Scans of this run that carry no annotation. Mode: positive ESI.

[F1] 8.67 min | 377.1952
(93.0699,26.22%)
(107.0854,33.42%)
(109.1012,24.83%)
(119.0854,28.03%)
(145.1013,28.78%)
(161.0963,24.41%)
(281.1530,24.73%)
(285.1475,27.27%)
(299.1635,38.65%)
(317.1745,25.56%)
(327.1584,34.47%)
(345.1694,42.85%)
(359.1852,41.82%)
(377.1943,100.00%)

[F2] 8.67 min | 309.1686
(81.0699,56.01%)
(107.0854,55.97%)
(119.0854,62.47%)
(171.1167,60.97%)
(175.1117,63.21%)
(189.0912,63.87%)
(189.1271,59.40%)
(203.1059,52.48%)
(217.1221,96.58%)
(231.1381,69.78%)
(249.1481,76.17%)
(277.1429,100.00%)
(291.1584,64.74%)
(309.1691,79.94%)

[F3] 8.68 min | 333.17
(119.0853,29.22%)
(149.0959,43.07%)
(151.0388,29.54%)
(157.1010,30.79%)
(179.0309,31.52%)
(209.1151,29.79%)
(213.1273,27.61%)
(255.1373,31.35%)
(259.9466,50.15%)
(273.1477,29.13%)
(301.1427,43.29%)
(315.1576,37.40%)
(315.1946,34.64%)
(333.1678,100.00%)

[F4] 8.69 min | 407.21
(81.0701,36.95%)
(95.0853,35.53%)
(107.0851,40.42%)
(109.0646,37.82%)
(119.0854,44.21%)
(133.1009,35.30%)
(145.1005,47.66%)
(161.0955,32.29%)
(269.1522,37.99%)
(297.1471,32.35%)
(329.1734,32.18%)
(371.2770,78.53%)
(389.1956,35.56%)
(407.2049,100.00%)

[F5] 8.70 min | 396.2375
(83.0491,100.00%)
(93.0698,20.42%)
(95.0489,51.61%)
(95.0854,39.40%)
(107.0854,22.24%)
(121.1011,29.98%)
(123.0804,25.66%)
(139.1115,37.57%)
(165.0909,80.96%)
(179.1427,34.89%)
(329.1737,26.76%)
(347.1479,29.66%)
(347.1851,31.88%)
(361.2021,29.93%)

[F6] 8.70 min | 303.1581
(173.0963,10.52%)
(197.1318,10.92%)
(201.0902,17.76%)
(202.0988,11.78%)
(203.1063,25.88%)
(227.1065,14.65%)
(243.1373,22.74%)
(245.1168,57.42%)
(257.1533,15.65%)
(261.1478,15.33%)
(271.1330,12.08%)
(285.1478,17.31%)
(285.1840,12.37%)
(303.1581,100.00%)

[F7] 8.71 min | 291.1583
(119.0853,27.47%)
(157.1010,35.72%)
(171.1166,38.84%)
(185.1323,26.39%)
(199.1116,27.25%)
(213.1269,36.65%)
(217.1219,31.96%)
(231.1011,34.55%)
(231.1377,47.66%)
(245.1532,26.88%)
(259.1328,38.48%)
(273.1481,39.67%)
(273.1850,44.09%)
(291.1584,100.00%)

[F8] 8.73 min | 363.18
(107.0854,28.32%)
(109.0647,28.74%)
(119.0854,31.03%)
(133.1012,29.52%)
(157.1008,27.34%)
(159.1166,27.86%)
(243.1376,30.37%)
(257.1529,30.27%)
(271.1324,31.27%)
(285.1479,42.94%)
(303.1581,30.57%)
(331.1534,35.91%)
(345.1683,40.87%)
(363.1780,100.00%)

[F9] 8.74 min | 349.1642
(107.0853,36.30%)
(135.0800,35.79%)
(159.1168,42.31%)
(183.1163,36.25%)
(215.1072,36.77%)
(229.1221,46.26%)
(257.1170,36.96%)
(271.1326,48.46%)
(271.1689,52.39%)
(285.1841,45.41%)
(289.1426,43.46%)
(313.1790,39.43%)
(331.1898,83.45%)
(349.1626,100.00%)

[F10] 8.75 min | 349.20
(107.0852,43.96%)
(119.0852,40.11%)
(157.1010,41.15%)
(159.1165,42.16%)
(171.1162,41.08%)
(229.1223,55.76%)
(271.1325,40.15%)
(271.1687,61.66%)
(285.1842,47.74%)
(289.1421,44.59%)
(299.1631,43.51%)
(313.1783,48.09%)
(331.1896,91.05%)
(349.1999,100.00%)

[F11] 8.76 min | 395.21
(95.0855,93.00%)
(107.0853,100.00%)
(109.0647,91.43%)
(119.0854,87.70%)
(145.1013,80.25%)
(157.1008,83.61%)
(159.1165,81.22%)
(229.1222,84.35%)
(243.1015,80.48%)
(257.1535,83.83%)
(285.1476,97.54%)
(299.1635,95.68%)
(317.1738,90.69%)
(345.1693,98.51%)

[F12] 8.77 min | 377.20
(107.0854,26.71%)
(135.0805,23.39%)
(159.1164,23.78%)
(183.1160,23.99%)
(211.1122,26.95%)
(257.1531,24.84%)
(271.1679,24.48%)
(285.1483,25.07%)
(299.1633,43.09%)
(317.1741,31.47%)
(327.1581,31.76%)
(345.1689,33.30%)
(359.1841,34.33%)
(377.1944,100.00%)

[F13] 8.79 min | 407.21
(93.0698,48.85%)
(95.0490,52.00%)
(105.0698,61.10%)
(107.0856,57.10%)
(119.0853,62.47%)
(121.1010,44.93%)
(131.0852,45.15%)
(135.0804,43.86%)
(145.1010,60.71%)
(157.1013,65.48%)
(159.1163,43.32%)
(171.1165,50.52%)
(199.1119,47.70%)
(407.2046,100.00%)

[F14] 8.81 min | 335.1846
(119.0853,29.35%)
(145.1009,31.20%)
(159.1167,30.71%)
(229.1223,32.40%)
(243.1010,27.78%)
(243.1375,30.96%)
(257.1534,60.11%)
(275.1275,28.25%)
(275.1627,33.50%)
(285.1481,39.01%)
(289.1794,32.47%)
(303.1584,56.05%)
(317.1742,50.34%)
(335.1837,100.00%)

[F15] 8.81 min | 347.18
(135.0803,22.88%)
(157.1011,24.76%)
(171.1166,23.95%)
(213.0904,24.55%)
(213.1272,22.83%)
(227.1426,23.01%)
(269.1532,41.26%)
(283.1685,27.12%)
(287.1273,41.31%)
(287.1636,34.79%)
(301.1788,33.62%)
(315.1607,28.88%)
(329.1741,48.93%)
(347.1842,100.00%)

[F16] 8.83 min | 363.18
(107.0854,24.80%)
(119.0854,32.59%)
(171.1167,25.76%)
(187.1119,24.33%)
(211.1112,24.15%)
(243.1372,33.03%)
(271.1323,27.81%)
(285.1480,34.96%)
(303.1583,36.23%)
(313.1418,28.91%)
(313.1786,24.85%)
(331.1526,39.94%)
(345.1689,34.74%)
(363.1781,100.00%)

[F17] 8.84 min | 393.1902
(105.0697,27.81%)
(109.1012,27.76%)
(119.0854,32.57%)
(175.0751,41.99%)
(199.1121,30.08%)
(218.1298,40.82%)
(241.1224,27.83%)
(255.1383,28.59%)
(283.1325,30.25%)
(301.1432,34.11%)
(315.1580,33.57%)
(343.1528,26.51%)
(361.1615,34.47%)
(393.1877,100.00%)

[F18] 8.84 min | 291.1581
(99.0803,46.04%)
(151.0751,26.12%)
(157.1010,26.81%)
(161.0597,37.89%)
(171.1163,25.83%)
(193.0856,62.70%)
(199.1115,22.97%)
(213.1271,25.00%)
(231.1376,38.35%)
(245.1535,23.56%)
(259.1317,30.00%)
(273.1478,26.66%)
(273.1844,30.42%)
(291.1580,100.00%)

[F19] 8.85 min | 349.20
(107.0854,32.84%)
(145.1008,35.33%)
(157.1010,35.74%)
(159.1170,31.05%)
(229.1218,35.99%)
(243.1381,30.79%)
(257.1529,35.33%)
(271.1355,36.11%)
(271.1674,42.33%)
(317.1378,36.72%)
(317.1693,31.74%)
(331.1898,62.89%)
(332.1921,32.96%)
(349.1999,100.00%)

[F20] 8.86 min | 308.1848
(99.0803,28.83%)
(133.0645,6.56%)
(151.0751,12.71%)
(161.0594,24.73%)
(185.0596,11.11%)
(193.0856,94.87%)
(201.1271,10.84%)
(203.0694,7.97%)
(213.1279,7.01%)
(231.1378,7.33%)
(273.1477,15.83%)
(273.1834,7.37%)
(291.1584,100.00%)
(308.1878,7.24%)

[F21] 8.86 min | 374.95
(119.0855,3.16%)
(133.1010,2.95%)
(145.1011,3.40%)
(173.0956,2.97%)
(220.9832,25.78%)
(222.9812,24.51%)
(255.1376,3.46%)
(297.1479,4.33%)
(301.8989,100.00%)
(315.1585,3.44%)
(343.1536,4.39%)
(357.1678,3.65%)
(357.2067,3.42%)
(374.9515,7.82%)

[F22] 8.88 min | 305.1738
(109.0646,25.05%)
(119.0853,26.10%)
(145.1010,25.29%)
(157.1008,28.34%)
(159.1168,29.42%)
(171.1167,26.46%)
(185.0959,29.15%)
(185.1320,27.44%)
(227.1429,28.03%)
(245.1167,32.03%)
(245.1532,32.84%)
(259.1691,35.01%)
(287.1635,65.38%)
(305.1736,100.00%)

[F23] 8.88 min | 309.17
(107.0852,36.96%)
(161.0959,33.33%)
(171.1165,38.48%)
(189.0905,35.28%)
(189.1271,37.45%)
(203.1063,72.85%)
(217.0858,37.35%)
(217.1219,49.54%)
(231.1380,51.86%)
(249.1482,49.39%)
(259.1327,35.18%)
(277.1428,66.11%)
(291.1584,36.91%)
(309.1674,100.00%)

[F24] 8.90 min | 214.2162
(81.0699,14.27%)
(83.0856,7.24%)
(95.0854,19.73%)
(97.1011,5.83%)
(109.1010,9.13%)
(123.1168,2.89%)
(131.9294,2.11%)
(137.1325,1.14%)
(141.0002,7.11%)
(149.9402,2.99%)
(158.0269,4.28%)
(196.2055,4.77%)
(214.2163,100.00%)

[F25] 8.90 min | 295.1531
(157.1007,18.55%)
(159.1164,13.33%)
(161.0958,13.28%)
(175.1113,26.88%)
(189.1270,29.88%)
(193.1217,14.79%)
(203.1061,24.01%)
(217.1220,43.21%)
(235.1325,75.15%)
(245.1170,16.99%)
(249.1480,100.00%)
(263.1271,71.92%)
(277.1431,22.00%)
(295.1527,49.54%)

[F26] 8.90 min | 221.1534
(105.0697,20.51%)
(119.0854,35.99%)
(121.1010,31.64%)
(133.1009,29.32%)
(135.1165,25.83%)
(147.0802,25.93%)
(147.1165,28.83%)
(161.0959,29.64%)
(161.1322,45.78%)
(163.1113,20.72%)
(171.1165,25.61%)
(179.1063,27.93%)
(189.1269,57.91%)
(221.1531,100.00%)

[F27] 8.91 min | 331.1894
(105.0698,14.83%)
(109.1011,28.56%)
(111.1167,26.37%)
(159.0802,26.90%)
(183.1160,17.79%)
(185.0957,16.09%)
(211.1116,17.94%)
(225.1279,16.93%)
(271.1327,18.07%)
(271.1680,20.40%)
(285.1843,17.43%)
(299.1633,14.50%)
(313.1791,40.23%)
(331.1894,100.00%)

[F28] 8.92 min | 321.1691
(133.1010,38.75%)
(145.1010,42.26%)
(159.1164,42.11%)
(187.1118,43.36%)
(201.0906,40.65%)
(201.1268,44.63%)
(229.1220,54.39%)
(243.1383,46.48%)
(261.1479,63.57%)
(289.1424,54.64%)
(302.2107,45.19%)
(302.7122,58.01%)
(303.1586,53.71%)
(321.1680,100.00%)

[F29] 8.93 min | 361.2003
(107.0854,27.61%)
(115.0753,25.87%)
(119.0855,25.43%)
(133.1010,27.06%)
(145.1010,25.48%)
(199.1115,25.78%)
(241.1221,29.10%)
(269.1160,25.80%)
(269.1534,27.26%)
(283.1685,38.92%)
(311.1629,25.57%)
(329.1744,43.61%)
(343.1898,44.27%)
(361.1994,100.00%)

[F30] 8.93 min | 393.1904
(95.0854,23.43%)
(105.0698,25.68%)
(107.0855,23.29%)
(145.1010,24.56%)
(159.0800,21.96%)
(171.1169,21.79%)
(173.0961,21.09%)
(255.1376,25.32%)
(283.1323,27.10%)
(301.1426,22.41%)
(315.1583,30.79%)
(343.1532,21.83%)
(361.1649,23.57%)
(393.1895,100.00%)

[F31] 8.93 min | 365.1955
(107.0853,70.34%)
(133.1012,48.94%)
(157.1011,54.39%)
(159.1166,57.32%)
(161.0962,55.11%)
(185.0965,49.44%)
(227.1426,50.87%)
(269.1530,55.20%)
(273.1485,56.14%)
(287.1634,73.96%)
(315.1581,69.10%)
(333.1682,77.63%)
(347.1845,67.73%)
(365.1949,100.00%)

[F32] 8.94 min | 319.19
(145.1010,30.86%)
(157.1011,41.97%)
(171.1163,31.81%)
(185.0962,30.44%)
(185.1320,31.98%)
(199.1116,52.78%)
(213.1272,32.76%)
(259.1314,46.14%)
(273.1483,29.61%)
(273.1842,36.13%)
(287.1276,35.13%)
(287.1641,39.53%)
(301.1791,56.79%)
(319.1893,100.00%)

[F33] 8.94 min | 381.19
(109.0646,17.88%)
(119.0856,18.43%)
(123.0803,21.14%)
(133.1009,18.04%)
(135.0803,17.94%)
(151.0751,19.15%)
(229.1220,23.79%)
(243.1375,20.32%)
(271.1318,21.34%)
(289.1416,18.42%)
(303.1581,20.85%)
(331.1555,17.72%)
(349.1631,21.24%)
(381.1857,100.00%)

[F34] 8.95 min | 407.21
(95.0854,32.85%)
(105.0698,31.16%)
(107.0853,38.28%)
(109.0647,40.63%)
(119.0854,41.71%)
(135.0802,31.77%)
(147.0803,30.58%)
(157.1009,41.86%)
(159.1171,29.96%)
(171.1166,36.71%)
(185.0968,33.21%)
(329.1755,33.82%)
(375.1796,34.45%)
(407.2136,100.00%)

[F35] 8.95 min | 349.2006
(107.0854,43.45%)
(119.0854,39.87%)
(121.1013,38.12%)
(145.1012,34.77%)
(171.1167,32.31%)
(211.1124,34.06%)
(229.1219,39.63%)
(257.1176,33.40%)
(271.1686,36.29%)
(289.1428,31.54%)
(299.1631,33.93%)
(317.1741,49.58%)
(331.1893,37.37%)
(349.2002,100.00%)

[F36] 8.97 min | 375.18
(95.0855,16.47%)
(107.0855,16.99%)
(109.0648,15.37%)
(121.0646,15.59%)
(187.1109,16.20%)
(255.1377,16.47%)
(283.1334,16.59%)
(297.1483,25.17%)
(315.1585,22.11%)
(343.1534,25.51%)
(343.1904,16.16%)
(357.1679,16.09%)
(357.2059,25.42%)
(375.1777,100.00%)

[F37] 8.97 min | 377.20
(107.0855,69.98%)
(121.1009,55.75%)
(133.1010,57.55%)
(173.0961,62.72%)
(211.1119,57.17%)
(225.1273,55.92%)
(243.1378,57.14%)
(257.1541,59.64%)
(285.1484,80.08%)
(299.1635,100.00%)
(317.1742,57.93%)
(327.1579,70.91%)
(345.1692,76.31%)
(359.1846,58.33%)

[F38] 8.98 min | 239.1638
(85.0648,33.72%)
(109.0648,21.97%)
(119.0854,15.01%)
(133.1010,9.91%)
(137.0959,42.16%)
(147.0802,9.13%)
(151.0751,16.24%)
(161.0963,10.14%)
(165.0910,14.25%)
(179.1064,32.91%)
(193.1221,40.09%)
(207.1015,12.74%)
(221.1534,40.43%)
(239.1637,100.00%)

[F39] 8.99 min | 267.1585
(105.0696,13.22%)
(109.1009,12.47%)
(119.0854,17.05%)
(133.1011,13.83%)
(161.1324,17.97%)
(175.0751,12.90%)
(175.1115,17.76%)
(189.1271,33.20%)
(207.1012,17.41%)
(207.1376,75.88%)
(217.1221,17.90%)
(235.1325,100.00%)
(249.1481,15.30%)
(267.1579,33.30%)

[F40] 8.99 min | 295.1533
(115.0753,56.49%)
(119.0855,38.82%)
(133.1010,40.84%)
(143.0702,58.79%)
(161.0958,36.69%)
(175.1116,51.76%)
(189.1271,34.67%)
(203.1064,56.54%)
(217.1223,57.96%)
(235.1325,56.93%)
(249.1467,40.06%)
(263.1276,52.88%)
(263.1638,42.92%)
(295.1522,100.00%)

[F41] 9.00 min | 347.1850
(107.0857,25.85%)
(109.0646,24.17%)
(119.0855,24.51%)
(121.1010,23.68%)
(133.1010,26.22%)
(157.1010,28.44%)
(173.0956,24.61%)
(227.1070,27.05%)
(269.1534,31.18%)
(287.1636,36.47%)
(301.1789,29.13%)
(315.1586,34.72%)
(329.1743,39.31%)
(347.1842,100.00%)

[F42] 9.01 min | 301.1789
(93.0698,11.83%)
(107.0854,21.17%)
(121.1011,16.28%)
(135.0801,13.82%)
(149.0961,17.08%)
(167.1065,17.38%)
(177.0906,20.62%)
(199.1114,11.22%)
(209.1171,10.30%)
(237.1638,13.40%)
(240.2316,16.26%)
(255.1741,11.13%)
(283.1685,43.55%)
(301.1790,100.00%)

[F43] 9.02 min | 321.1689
(145.1010,35.62%)
(173.0958,41.06%)
(187.1117,34.45%)
(201.0906,72.85%)
(201.1270,41.09%)
(229.0858,71.88%)
(229.1210,41.82%)
(243.1379,40.53%)
(261.1122,35.64%)
(261.1480,63.82%)
(289.1071,36.16%)
(289.1428,46.04%)
(303.1585,36.91%)
(321.1681,100.00%)

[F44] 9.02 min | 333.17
(107.0855,36.72%)
(145.1010,28.34%)
(171.1170,33.02%)
(185.1323,28.56%)
(213.1272,29.20%)
(241.1216,38.36%)
(255.1378,43.10%)
(273.1481,45.94%)
(283.1688,30.37%)
(287.1635,33.21%)
(301.1431,31.77%)
(315.1582,43.90%)
(315.1949,51.14%)
(333.1675,100.00%)

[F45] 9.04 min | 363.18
(107.0852,24.24%)
(119.0853,20.94%)
(159.1168,20.35%)
(171.1167,18.65%)
(225.1274,20.30%)
(229.1218,18.64%)
(243.1368,20.80%)
(271.1681,19.52%)
(285.1481,21.33%)
(303.1585,21.12%)
(331.1527,29.30%)
(345.1683,25.42%)
(345.2057,19.32%)
(363.1777,100.00%)

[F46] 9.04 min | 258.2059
(81.0699,9.00%)
(83.0855,7.46%)
(93.0697,3.49%)
(95.0854,7.91%)
(97.1011,5.09%)
(107.0854,7.28%)
(121.1010,6.24%)
(163.1479,20.59%)
(173.1323,8.45%)
(180.1744,23.23%)
(181.1584,10.23%)
(198.1849,4.03%)
(208.1692,6.20%)
(226.1799,100.00%)

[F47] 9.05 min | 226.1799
(81.0699,20.95%)
(83.0855,22.29%)
(84.9596,21.53%)
(93.0697,10.70%)
(95.0855,17.94%)
(97.1011,15.21%)
(107.0854,16.44%)
(121.1012,15.72%)
(143.9966,16.39%)
(162.0072,20.35%)
(163.1480,30.52%)
(180.1745,69.43%)
(181.1584,10.04%)
(226.1799,100.00%)

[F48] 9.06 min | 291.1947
(107.0854,11.30%)
(133.1010,11.93%)
(157.1011,10.50%)
(171.1165,17.63%)
(175.1117,17.46%)
(203.1429,14.89%)
(213.1636,10.91%)
(229.1584,14.05%)
(231.1379,18.14%)
(231.1738,29.76%)
(255.1741,15.15%)
(259.1325,23.19%)
(273.1841,100.00%)
(291.1947,48.93%)

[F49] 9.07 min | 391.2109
(121.1008,15.89%)
(145.1008,17.71%)
(147.0803,16.82%)
(149.0231,100.00%)
(157.1013,16.53%)
(171.1162,16.11%)
(203.1055,16.04%)
(299.1637,19.26%)
(313.1420,16.05%)
(313.1791,22.51%)
(341.1745,17.63%)
(359.1859,18.26%)
(373.2006,21.46%)
(391.2107,66.36%)

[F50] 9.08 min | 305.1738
(121.1011,24.72%)
(157.1012,37.96%)
(159.1169,31.23%)
(171.1167,25.44%)
(185.0958,33.15%)
(185.1321,26.25%)
(213.1277,27.98%)
(227.1423,25.81%)
(245.1160,36.82%)
(245.1532,49.88%)
(259.1692,30.79%)
(273.1485,29.76%)
(287.1635,57.47%)
(305.1736,100.00%)

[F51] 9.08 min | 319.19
(107.0854,40.04%)
(157.1012,30.64%)
(159.1166,28.96%)
(171.1169,39.01%)
(185.0961,29.69%)
(199.1117,40.16%)
(227.1064,29.64%)
(259.1320,41.16%)
(259.1688,30.64%)
(273.1843,29.61%)
(287.1272,28.61%)
(287.1634,31.71%)
(301.1793,63.18%)
(319.1891,100.00%)

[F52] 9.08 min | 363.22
(81.0698,35.03%)
(93.0699,29.50%)
(95.0853,31.16%)
(159.1168,34.57%)
(171.1166,29.33%)
(243.1375,28.99%)
(271.1329,34.18%)
(285.1477,35.01%)
(303.1586,35.88%)
(313.1421,32.10%)
(331.1893,33.56%)
(345.1734,33.47%)
(345.2020,35.19%)
(363.2163,100.00%)

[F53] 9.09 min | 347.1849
(107.0854,24.82%)
(159.1167,24.08%)
(171.1167,22.53%)
(183.1162,22.68%)
(187.1113,19.62%)
(255.1735,24.41%)
(269.1531,23.10%)
(283.1686,32.50%)
(287.1634,26.78%)
(301.1790,29.74%)
(311.1625,19.95%)
(315.1584,43.41%)
(329.1740,31.32%)
(347.1844,100.00%)

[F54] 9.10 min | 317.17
(119.0855,13.67%)
(171.1164,11.93%)
(197.1323,12.71%)
(215.1064,11.71%)
(219.1140,20.80%)
(239.1431,13.42%)
(243.1379,12.17%)
(257.1168,14.12%)
(257.1532,23.16%)
(271.1689,19.07%)
(285.1481,14.06%)
(299.1632,24.88%)
(299.1989,12.96%)
(317.1739,100.00%)

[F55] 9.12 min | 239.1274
(105.0697,4.26%)
(109.0647,5.66%)
(119.0854,6.49%)
(133.1011,4.24%)
(137.0959,6.29%)
(147.0799,4.31%)
(161.0957,4.04%)
(161.1322,3.87%)
(165.0908,100.00%)
(179.1064,11.56%)
(179.1425,3.88%)
(207.1013,10.42%)
(207.1376,5.42%)
(239.1267,15.05%)

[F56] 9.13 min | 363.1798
(93.0696,26.61%)
(119.0852,34.35%)
(145.1011,27.66%)
(157.1013,29.32%)
(183.1165,29.20%)
(225.1273,27.12%)
(229.1224,29.64%)
(243.1378,31.54%)
(271.1327,35.99%)
(303.1582,26.66%)
(331.1528,33.45%)
(331.1898,26.64%)
(345.2040,27.39%)
(363.1779,100.00%)

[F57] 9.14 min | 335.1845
(107.0856,42.24%)
(159.1164,43.14%)
(187.1112,38.60%)
(213.1271,39.33%)
(215.1065,40.38%)
(243.1378,54.00%)
(245.1528,56.74%)
(257.1531,49.19%)
(275.1246,65.04%)
(285.1479,39.62%)
(303.1583,77.88%)
(317.1334,38.55%)
(317.1737,51.56%)
(335.1838,100.00%)

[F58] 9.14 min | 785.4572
(81.0701,0.93%)
(98.0965,0.94%)
(110.0964,0.98%)
(111.1044,0.92%)
(112.1123,0.89%)
(117.0696,0.93%)
(145.1010,1.04%)
(173.0965,0.90%)
(671.4022,1.19%)
(689.4172,4.35%)
(707.4258,12.19%)
(725.4355,27.10%)
(767.4495,5.88%)
(785.4579,100.00%)

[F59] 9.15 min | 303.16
(95.0853,18.66%)
(107.0852,19.58%)
(109.0646,21.85%)
(119.0854,21.77%)
(145.1010,19.09%)
(171.1165,21.52%)
(183.1161,20.80%)
(211.1114,20.47%)
(225.1274,21.01%)
(243.1372,30.98%)
(245.1528,26.22%)
(285.1478,25.68%)
(285.1841,27.78%)
(303.1575,100.00%)

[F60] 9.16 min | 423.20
(95.0490,29.00%)
(95.0854,32.45%)
(105.0698,30.54%)
(107.0854,30.74%)
(109.0647,25.32%)
(119.0852,25.95%)
(121.0648,26.44%)
(121.1011,26.46%)
(123.0804,31.01%)
(133.1009,24.37%)
(271.1324,28.15%)
(345.1699,32.30%)
(391.1724,25.22%)
(423.2034,100.00%)

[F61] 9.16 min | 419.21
(81.0699,16.32%)
(93.0699,17.76%)
(95.0855,16.42%)
(105.0698,18.60%)
(107.0853,20.46%)
(109.0648,18.21%)
(119.0852,20.13%)
(121.1010,18.23%)
(123.0803,15.76%)
(133.1011,15.62%)
(143.0854,16.94%)
(157.1011,17.37%)
(401.2343,18.14%)
(419.2070,100.00%)

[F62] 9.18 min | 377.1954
(93.0697,27.66%)
(105.0697,29.37%)
(107.0852,29.71%)
(119.0854,28.00%)
(161.0962,26.34%)
(239.1421,26.32%)
(267.1367,24.71%)
(285.1478,34.40%)
(299.1632,45.58%)
(317.1742,28.64%)
(327.1583,32.86%)
(345.1692,45.00%)
(359.1842,41.97%)
(377.1935,100.00%)

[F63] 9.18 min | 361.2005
(107.0853,27.00%)
(145.1007,27.18%)
(157.1012,24.73%)
(171.1164,25.63%)
(227.1074,24.73%)
(241.1214,31.41%)
(269.1180,32.33%)
(269.1529,32.43%)
(283.1687,40.57%)
(301.1426,46.96%)
(301.1789,38.15%)
(329.1743,41.56%)
(343.1898,39.97%)
(361.1997,100.00%)

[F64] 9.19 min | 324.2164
(95.0853,6.24%)
(97.0646,10.94%)
(109.0646,5.60%)
(113.0959,21.33%)
(151.0752,7.95%)
(151.1116,2.67%)
(155.1064,100.00%)
(173.0958,2.51%)
(205.1220,5.52%)
(231.1377,8.95%)
(233.1531,6.62%)
(249.1479,8.01%)
(289.1789,2.37%)
(307.1892,4.57%)

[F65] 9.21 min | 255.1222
(83.0491,2.21%)
(111.0439,9.41%)
(125.0595,3.26%)
(153.0544,15.26%)
(163.1115,2.55%)
(181.0493,4.30%)
(181.1219,5.54%)
(191.1063,8.34%)
(195.1013,2.40%)
(209.1170,100.00%)
(237.1118,30.10%)

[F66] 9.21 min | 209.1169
(83.0491,12.38%)
(97.0647,7.17%)
(107.0854,7.64%)
(109.0282,7.32%)
(111.0439,26.34%)
(121.1011,6.65%)
(125.0595,17.10%)
(135.0440,6.70%)
(149.0960,11.76%)
(153.0544,27.71%)
(163.1115,13.32%)
(181.1220,28.49%)
(191.1063,22.03%)
(209.1169,100.00%)

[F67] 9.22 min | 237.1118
(83.0505,4.68%)
(111.0452,20.17%)
(125.0596,5.47%)
(149.0958,5.20%)
(153.0544,22.07%)
(163.1116,9.31%)
(177.1272,11.19%)
(181.0494,7.01%)
(181.1219,9.49%)
(191.1063,19.46%)
(195.1012,30.00%)
(205.1221,14.48%)
(209.1169,100.00%)
(237.1109,13.46%)

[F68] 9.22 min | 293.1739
(153.0542,16.80%)
(159.1167,12.37%)
(173.1320,11.21%)
(181.0493,29.91%)
(187.1112,12.79%)
(191.1063,28.56%)
(201.1270,11.25%)
(209.1168,74.22%)
(219.1012,16.93%)
(233.1530,11.66%)
(237.1117,100.00%)
(261.1477,12.96%)
(275.2000,26.27%)
(293.1737,25.59%)

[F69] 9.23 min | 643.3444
(109.0647,4.70%)
(119.0857,4.06%)
(161.0955,2.24%)
(214.1587,10.21%)
(333.1667,99.56%)
(461.3531,4.46%)
(589.3964,4.94%)
(607.4101,100.00%)

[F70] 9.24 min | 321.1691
(81.0699,33.57%)
(107.0853,35.18%)
(109.0648,33.40%)
(119.0853,35.96%)
(145.1011,39.33%)
(157.1008,34.03%)
(187.1114,39.94%)
(201.1267,37.67%)
(229.1220,50.34%)
(243.1374,45.43%)
(261.1474,43.31%)
(289.1429,47.61%)
(303.1583,36.87%)
(321.1679,100.00%)

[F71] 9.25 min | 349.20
(93.0698,42.19%)
(105.0697,43.92%)
(107.0854,51.03%)
(119.0854,42.14%)
(121.1011,40.82%)
(145.1012,41.55%)
(173.1322,42.50%)
(215.1791,46.70%)
(257.1891,42.14%)
(271.1685,47.88%)
(303.1945,47.44%)
(317.1736,40.89%)
(331.1897,61.38%)
(349.1997,100.00%)

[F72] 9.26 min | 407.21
(93.0698,34.34%)
(95.0853,41.32%)
(107.0853,38.95%)
(109.1009,35.94%)
(119.0853,38.95%)
(121.1009,39.75%)
(133.1007,36.06%)
(157.1007,50.03%)
(241.1216,34.71%)
(283.1322,34.62%)
(315.1581,36.37%)
(357.1661,37.78%)
(375.1796,46.77%)
(407.2111,100.00%)

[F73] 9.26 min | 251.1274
(107.0853,38.75%)
(109.0646,52.93%)
(109.1010,52.54%)
(131.0853,45.73%)
(145.1010,51.66%)
(173.0959,52.93%)
(173.1322,39.43%)
(177.1272,38.99%)
(191.1063,100.00%)
(191.1428,77.49%)
(219.1017,39.50%)
(219.1376,61.18%)
(233.1539,42.02%)
(251.1247,45.75%)

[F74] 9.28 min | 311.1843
(111.0439,5.41%)
(149.0958,4.65%)
(153.0543,8.92%)
(167.1066,7.59%)
(181.0497,4.58%)
(181.0859,4.95%)
(191.1064,7.51%)
(207.1374,6.41%)
(209.1169,100.00%)
(219.1016,5.51%)
(237.1116,81.69%)
(251.1637,16.44%)
(255.1222,14.76%)
(293.1747,10.33%)

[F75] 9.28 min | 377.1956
(95.0855,31.57%)
(109.1010,29.57%)
(119.0854,36.06%)
(133.1009,29.32%)
(157.1010,28.74%)
(161.0956,27.71%)
(267.1375,27.71%)
(285.1479,32.20%)
(299.1631,42.99%)
(327.1579,32.96%)
(345.1318,31.15%)
(345.1691,39.77%)
(359.1850,34.86%)
(377.1933,100.00%)

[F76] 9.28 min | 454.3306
(93.0698,59.18%)
(105.0698,48.39%)
(107.0853,73.63%)
(119.0855,58.94%)
(121.0648,55.66%)
(121.1010,55.37%)
(133.1011,58.64%)
(145.1009,53.91%)
(147.0800,61.47%)
(147.1166,64.36%)
(173.1322,51.95%)
(187.1478,61.96%)
(405.1909,71.09%)
(454.3271,100.00%)

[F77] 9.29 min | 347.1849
(93.0698,31.01%)
(107.0854,27.51%)
(119.0854,25.24%)
(133.1010,27.59%)
(157.1010,23.71%)
(171.1167,25.34%)
(213.1271,26.66%)
(255.1378,27.61%)
(269.1528,28.59%)
(287.1635,29.64%)
(297.1479,23.62%)
(315.1583,37.35%)
(329.1741,36.55%)
(347.1840,100.00%)

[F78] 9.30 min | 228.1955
(81.0699,39.65%)
(83.0855,40.99%)
(93.0697,12.48%)
(95.0854,100.00%)
(97.1010,30.64%)
(109.1010,62.26%)
(111.0802,11.00%)
(119.0854,20.30%)
(133.1009,24.29%)
(147.1166,12.82%)
(151.1479,13.32%)
(175.1479,77.59%)
(193.1583,28.42%)
(228.1957,12.61%)

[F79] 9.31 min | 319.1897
(133.1010,34.47%)
(145.1011,43.49%)
(157.1007,41.21%)
(171.1165,46.48%)
(199.1117,39.60%)
(227.1066,43.11%)
(241.1221,38.16%)
(259.1322,43.40%)
(259.1693,37.52%)
(273.1843,37.87%)
(287.1277,36.71%)
(287.1635,45.94%)
(301.1791,74.12%)
(319.1895,100.00%)

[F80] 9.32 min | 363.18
(81.0699,29.30%)
(95.0854,36.40%)
(105.0698,28.78%)
(107.0854,35.21%)
(119.0853,30.79%)
(157.1006,29.35%)
(183.1162,27.39%)
(229.1216,27.81%)
(285.1484,28.52%)
(303.1584,28.32%)
(313.1791,37.92%)
(331.1526,28.52%)
(331.1900,36.91%)
(363.1776,100.00%)

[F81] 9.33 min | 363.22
(81.0699,70.97%)
(95.0853,76.12%)
(107.0854,60.23%)
(109.1009,68.79%)
(119.0853,71.81%)
(147.0799,58.33%)
(159.1167,58.05%)
(271.1322,66.05%)
(285.1480,79.47%)
(313.1789,100.00%)
(331.1529,64.04%)
(331.1895,83.05%)
(345.2053,61.52%)
(363.2165,85.96%)

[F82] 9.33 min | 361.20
(107.0854,20.98%)
(119.0854,27.29%)
(157.1011,28.17%)
(159.1163,21.04%)
(255.1375,21.26%)
(269.1530,22.97%)
(283.1325,21.91%)
(283.1684,27.00%)
(301.1430,21.90%)
(301.1790,25.05%)
(315.1578,30.98%)
(329.1737,36.60%)
(343.1897,27.83%)
(361.1995,100.00%)

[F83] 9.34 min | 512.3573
(81.0699,7.50%)
(93.0700,10.69%)
(95.0491,8.53%)
(95.0856,10.57%)
(107.0851,11.46%)
(119.0857,9.89%)
(121.0643,10.57%)
(133.1014,8.52%)
(149.0965,8.12%)
(159.1173,9.45%)
(205.1232,10.28%)
(266.2108,18.63%)
(494.3476,59.18%)
(512.3613,100.00%)

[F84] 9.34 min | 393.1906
(81.0698,33.47%)
(95.0856,42.63%)
(107.0854,37.60%)
(109.0647,32.18%)
(119.0854,34.47%)
(133.1011,31.52%)
(135.0803,31.23%)
(149.0955,32.32%)
(157.1009,33.06%)
(199.1117,32.50%)
(255.1378,37.35%)
(315.1583,32.10%)
(361.1635,34.42%)
(393.1885,100.00%)

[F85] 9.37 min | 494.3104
(81.0699,6.79%)
(84.0443,13.76%)
(95.0489,5.70%)
(95.0853,5.25%)
(107.0853,7.84%)
(109.0644,5.76%)
(109.1009,5.46%)
(116.0705,25.29%)
(119.0855,6.11%)
(123.0800,5.57%)
(156.1016,7.38%)
(248.1640,12.95%)
(476.3003,81.40%)
(494.3108,100.00%)

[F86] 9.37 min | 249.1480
(105.0697,23.93%)
(119.0854,15.77%)
(133.1009,17.30%)
(147.0803,16.44%)
(147.1166,24.87%)
(161.0596,15.06%)
(161.0959,15.00%)
(161.1323,14.53%)
(175.1114,25.56%)
(189.0909,19.60%)
(189.1270,100.00%)
(217.1220,45.87%)
(231.1377,13.96%)
(249.1473,49.02%)

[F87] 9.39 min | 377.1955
(81.0699,30.15%)
(107.0854,36.60%)
(119.0852,30.98%)
(171.1161,28.49%)
(187.1117,30.88%)
(225.1263,29.93%)
(239.1429,31.40%)
(243.1379,32.01%)
(285.1492,31.08%)
(299.1631,37.74%)
(317.1751,31.76%)
(327.1582,35.69%)
(345.1696,52.00%)
(377.1934,100.00%)

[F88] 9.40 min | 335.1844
(119.0852,36.43%)
(159.1168,43.31%)
(173.0957,35.16%)
(187.1117,37.77%)
(201.1267,36.33%)
(229.1221,35.77%)
(243.1380,38.72%)
(257.1533,42.99%)
(261.1482,36.21%)
(275.1635,48.93%)
(285.1479,36.23%)
(303.1583,73.68%)
(317.1739,40.55%)
(335.1835,100.00%)

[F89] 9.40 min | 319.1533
(157.1009,33.72%)
(171.1165,34.02%)
(199.1113,32.98%)
(203.1062,50.53%)
(213.1275,32.10%)
(227.1059,35.38%)
(241.1216,32.26%)
(259.1323,35.75%)
(273.1839,34.47%)
(287.1272,45.86%)
(287.1632,36.87%)
(301.1784,58.00%)
(301.2151,36.69%)
(319.1512,100.00%)

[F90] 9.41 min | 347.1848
(107.0854,29.79%)
(119.0853,27.05%)
(133.1010,28.32%)
(157.1011,29.88%)
(171.1165,29.27%)
(191.1062,44.92%)
(227.1062,27.15%)
(231.1013,31.52%)
(269.1532,31.84%)
(287.1271,34.86%)
(287.1635,35.91%)
(315.1581,34.96%)
(329.1737,38.40%)
(347.1836,100.00%)

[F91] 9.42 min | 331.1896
(107.0854,22.55%)
(119.0851,24.26%)
(133.1007,20.18%)
(145.1009,24.28%)
(157.1010,21.80%)
(159.1165,21.28%)
(197.1319,22.16%)
(211.1476,20.25%)
(271.1327,27.64%)
(271.1686,32.42%)
(285.1843,27.05%)
(299.1634,22.90%)
(313.1786,60.64%)
(331.1892,100.00%)
